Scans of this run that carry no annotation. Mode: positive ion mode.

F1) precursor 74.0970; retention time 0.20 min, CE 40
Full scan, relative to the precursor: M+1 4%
m/z	abundance (%)
74.097	100.0
57.071	1.2
56.050	1.1
56.019	0.5

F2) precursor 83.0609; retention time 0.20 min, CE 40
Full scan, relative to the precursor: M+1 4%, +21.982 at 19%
m/z	abundance (%)
83.061	100.0
53.506	53.8
61.658	48.4

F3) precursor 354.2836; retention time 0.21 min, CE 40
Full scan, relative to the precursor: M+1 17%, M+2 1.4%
m/z	abundance (%)
103.076	100.0
123.083	73.9
130.902	67.0
107.941	60.5

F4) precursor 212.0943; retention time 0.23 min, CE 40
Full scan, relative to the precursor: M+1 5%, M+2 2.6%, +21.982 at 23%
m/z	abundance (%)
212.095	100.0
133.842	19.2
100.531	15.7
78.268	15.7
147.767	15.3
187.555	14.3
88.357	13.0
157.077	12.7
149.764	12.7
131.744	12.4
117.754	12.4
206.734	12.4
155.652	12.2
154.662	11.5
115.404	11.2

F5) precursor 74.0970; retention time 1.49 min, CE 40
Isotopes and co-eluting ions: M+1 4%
m/z	abundance (%)
74.097	100.0
65.053	2.4
62.402	2.0
60.742	1.8

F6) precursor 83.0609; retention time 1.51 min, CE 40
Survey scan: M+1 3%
m/z	abundance (%)
66.900	100.0
71.949	88.6
57.941	87.8
77.905	86.3
55.992	84.0
58.958	82.6
63.997	80.7
52.974	77.7
69.022	76.2
50.069	76.0
52.020	74.5
63.986	73.3
50.915	71.7

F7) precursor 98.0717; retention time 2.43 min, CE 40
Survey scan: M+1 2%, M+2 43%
m/z	abundance (%)
77.137	100.0
65.022	77.9
55.973	75.9
96.352	73.1
56.897	72.1

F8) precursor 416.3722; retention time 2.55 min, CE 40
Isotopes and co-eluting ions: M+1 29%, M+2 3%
m/z	abundance (%)
120.039	100.0
168.010	94.4
359.330	94.1
371.955	92.4

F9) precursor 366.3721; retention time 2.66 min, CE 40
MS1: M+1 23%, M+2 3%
m/z	abundance (%)
366.372	100.0
157.080	63.3
133.841	50.9
190.884	49.5
225.140	47.2
302.851	44.5
69.879	43.6
79.945	43.5

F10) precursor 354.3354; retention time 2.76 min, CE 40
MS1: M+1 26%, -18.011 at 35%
m/z	abundance (%)
354.335	100.0
88.076	60.4
51.983	7.9
70.066	6.7
186.937	6.0

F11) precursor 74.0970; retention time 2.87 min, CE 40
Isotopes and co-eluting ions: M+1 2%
m/z	abundance (%)
74.097	100.0
53.314	2.2
56.549	2.0

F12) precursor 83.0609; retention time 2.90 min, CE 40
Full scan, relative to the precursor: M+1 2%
m/z	abundance (%)
65.982	100.0
50.688	96.7

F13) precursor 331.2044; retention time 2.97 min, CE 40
m/z	abundance (%)
210.185	100.0
158.097	74.6
301.169	60.4
171.104	53.9
207.899	50.3
226.198	49.3
186.935	48.6
279.258	43.9
271.270	39.6
110.149	38.7
277.927	36.0

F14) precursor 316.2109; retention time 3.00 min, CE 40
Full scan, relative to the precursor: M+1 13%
m/z	abundance (%)
216.960	100.0
216.933	71.1
316.212	32.2
226.905	21.8

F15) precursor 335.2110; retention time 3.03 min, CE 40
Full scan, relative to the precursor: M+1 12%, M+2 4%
m/z	abundance (%)
215.141	100.0
335.213	14.3
186.937	10.2
82.969	7.3

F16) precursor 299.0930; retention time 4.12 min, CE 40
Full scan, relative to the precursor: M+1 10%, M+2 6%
m/z	abundance (%)
137.058	100.0
299.095	26.0
220.916	13.9
220.891	13.8
186.934	10.8
61.012	9.9
168.112	7.5

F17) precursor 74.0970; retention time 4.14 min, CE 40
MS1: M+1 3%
m/z	abundance (%)
74.097	100.0
55.485	2.4

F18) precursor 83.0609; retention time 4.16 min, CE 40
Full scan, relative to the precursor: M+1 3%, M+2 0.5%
m/z	abundance (%)
65.282	100.0
57.144	99.9
63.965	98.7
56.548	98.1
61.335	93.3

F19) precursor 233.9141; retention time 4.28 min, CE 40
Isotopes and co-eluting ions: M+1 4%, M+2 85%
m/z	abundance (%)
144.993	100.0
210.898	34.8
112.074	26.4
187.884	19.9
145.005	12.6
62.930	11.7
157.076	8.1
226.070	7.5
74.876	7.2

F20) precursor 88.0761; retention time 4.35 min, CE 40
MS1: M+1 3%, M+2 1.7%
m/z	abundance (%)
72.045	100.0
63.380	2.7
50.143	2.4
50.428	2.4
85.013	2.2
57.880	2.2

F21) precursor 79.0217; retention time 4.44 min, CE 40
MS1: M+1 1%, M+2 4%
m/z	abundance (%)
79.022	100.0
63.998	85.0
61.011	26.6
62.019	6.6
62.991	3.5

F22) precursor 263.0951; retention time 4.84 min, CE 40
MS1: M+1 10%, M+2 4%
m/z	abundance (%)
217.941	100.0
263.096	73.3
56.546	20.2
256.839	18.3
62.657	17.4
74.586	17.1
73.512	16.1
219.349	16.0

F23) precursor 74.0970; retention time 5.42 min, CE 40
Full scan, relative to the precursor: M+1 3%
m/z	abundance (%)
74.097	100.0
57.053	2.6
58.488	1.8
56.050	1.6

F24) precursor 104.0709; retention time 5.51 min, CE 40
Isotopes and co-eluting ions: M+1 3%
m/z	abundance (%)
104.071	100.0
100.533	80.0
62.099	74.1
66.587	73.6
70.972	65.5
62.658	65.1

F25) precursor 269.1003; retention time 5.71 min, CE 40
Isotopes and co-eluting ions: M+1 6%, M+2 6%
m/z	abundance (%)
137.058	100.0
217.810	65.3
269.101	35.9
71.631	10.7
140.631	10.1
70.635	9.5

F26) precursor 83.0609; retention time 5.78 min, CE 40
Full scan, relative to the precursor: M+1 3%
m/z	abundance (%)
52.585	100.0
55.304	96.9
57.067	94.8
74.728	88.1

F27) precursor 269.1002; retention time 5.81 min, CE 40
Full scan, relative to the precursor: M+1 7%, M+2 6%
m/z	abundance (%)
138.055	100.0
217.127	18.7
217.153	16.2
137.059	10.0
226.192	5.3
145.035	4.2
183.893	4.1

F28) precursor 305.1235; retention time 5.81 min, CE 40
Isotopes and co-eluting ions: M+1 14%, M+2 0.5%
m/z	abundance (%)
112.088	100.0
271.086	72.9
113.091	59.9
157.081	57.6
226.196	54.7
248.034	51.0
232.744	47.5
55.980	46.1
66.015	45.6
196.234	41.7
141.075	41.1
152.831	41.0

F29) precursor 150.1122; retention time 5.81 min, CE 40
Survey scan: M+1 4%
m/z	abundance (%)
150.112	100.0
126.815	56.1
64.178	55.9
133.841	52.8

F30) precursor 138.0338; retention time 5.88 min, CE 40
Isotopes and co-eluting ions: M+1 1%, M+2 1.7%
m/z	abundance (%)
91.026	100.0
61.003	10.3
138.034	9.2
133.842	8.7
117.015	7.2

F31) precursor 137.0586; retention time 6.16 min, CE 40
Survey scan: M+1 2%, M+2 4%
m/z	abundance (%)
137.059	100.0
119.035	6.3
120.033	6.2
94.041	2.6

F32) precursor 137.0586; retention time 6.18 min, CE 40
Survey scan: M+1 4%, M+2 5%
m/z	abundance (%)
91.026	100.0
120.032	69.1
121.256	19.0
75.345	18.8
57.057	18.3
105.261	17.0
51.287	16.0

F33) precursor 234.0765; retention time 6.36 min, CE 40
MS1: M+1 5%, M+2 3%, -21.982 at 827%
m/z	abundance (%)
144.993	100.0
234.077	94.5
135.150	29.3
54.059	24.6
64.947	23.9

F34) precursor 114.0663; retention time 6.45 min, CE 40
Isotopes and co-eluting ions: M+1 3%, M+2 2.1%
m/z	abundance (%)
114.066	100.0
72.045	17.4
55.057	17.1
99.990	15.6

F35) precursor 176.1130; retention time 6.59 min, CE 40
m/z	abundance (%)
129.105	100.0
111.081	17.5
176.113	10.2
133.835	6.0
80.041	5.3
102.970	5.3
131.168	5.1
123.941	5.0

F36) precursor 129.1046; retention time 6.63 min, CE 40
m/z	abundance (%)
129.105	100.0
111.081	42.8
100.094	6.8
98.078	6.6
101.070	6.0
57.053	2.7
119.866	2.3

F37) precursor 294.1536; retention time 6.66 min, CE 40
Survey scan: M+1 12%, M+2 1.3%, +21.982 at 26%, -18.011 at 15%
m/z	abundance (%)
221.118	100.0
226.189	67.3
276.146	52.4
203.108	40.3
154.202	38.7
56.958	33.5
61.918	32.9

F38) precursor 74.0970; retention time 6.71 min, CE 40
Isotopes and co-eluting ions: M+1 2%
m/z	abundance (%)
74.097	100.0
69.812	3.5
62.656	3.0
51.823	2.6

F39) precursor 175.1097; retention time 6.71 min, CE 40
m/z	abundance (%)
128.101	100.0
143.127	24.3
72.059	23.3
138.956	21.6
79.929	17.4

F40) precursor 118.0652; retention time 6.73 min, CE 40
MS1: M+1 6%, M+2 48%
m/z	abundance (%)
77.588	100.0
76.791	86.3
78.267	85.3
59.584	82.2
58.310	73.5
66.254	72.9

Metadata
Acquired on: Thermo Q Exactive Orbitrap
Run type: medium control
Treatment: untreated
Material: DMEM with 10% fetal bovine serum
Run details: group: NT; chromatography: HILIC; SeQuant ZIC-pHILIC 5um polymer, 150x2.1mm
Title: Identifying a tryptophan derivative in hydrogen peroxide-treated cell culture medium
